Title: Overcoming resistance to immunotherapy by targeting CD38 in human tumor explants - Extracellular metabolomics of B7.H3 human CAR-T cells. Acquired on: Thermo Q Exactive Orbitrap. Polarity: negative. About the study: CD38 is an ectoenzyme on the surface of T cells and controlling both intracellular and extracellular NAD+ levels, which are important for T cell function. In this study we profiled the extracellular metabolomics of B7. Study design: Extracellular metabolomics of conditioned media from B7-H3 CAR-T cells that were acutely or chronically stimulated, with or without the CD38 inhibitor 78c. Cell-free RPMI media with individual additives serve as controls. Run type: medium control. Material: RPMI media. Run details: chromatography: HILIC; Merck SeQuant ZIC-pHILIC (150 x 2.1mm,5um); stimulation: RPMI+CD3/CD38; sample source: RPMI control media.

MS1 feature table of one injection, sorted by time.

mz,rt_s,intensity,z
122.967,752,3.8e5,-
171.075,752,3.1e5,-
305.047,753,5.7e5,-
261.025,754,8.2e5,1
115.040,755,3.4e5,-
317.062,757,8.9e5,1
335.062,758,3.2e5,-
100.985,761,1.8e6,-
311.001,764,3.1e5,-
210.931,765,6.6e5,-
208.934,766,1.7e6,-
333.046,766,6.5e5,-
313.004,766,2.7e5,-
319.030,767,1.2e6,1
286.911,767,5.2e5,-
159.114,770,8.1e5,1
246.991,770,3.0e5,-
310.902,772,3.6e5,-
336.898,773,4.2e5,1
359.025,774,2.9e5,1
174.947,776,3.6e5,-
147.030,777,1.4e6,1
162.960,781,9.2e5,-
228.931,781,6.5e5,-
194.939,781,3.5e5,-
334.896,781,2.8e5,-
370.869,781,2.8e5,-
261.025,784,9.2e5,1
381.031,791,6.1e5,1
276.931,792,3.1e5,-
240.053,797,3.7e5,-
96.970,800,2.0e6,-
323.146,800,4.9e5,1
485.198,800,3.8e5,1
231.014,800,3.7e5,-
232.924,802,1.8e6,-
292.891,802,3.0e5,-
194.905,803,7.7e5,-
116.928,803,3.4e5,-
145.091,807,3.1e5,-
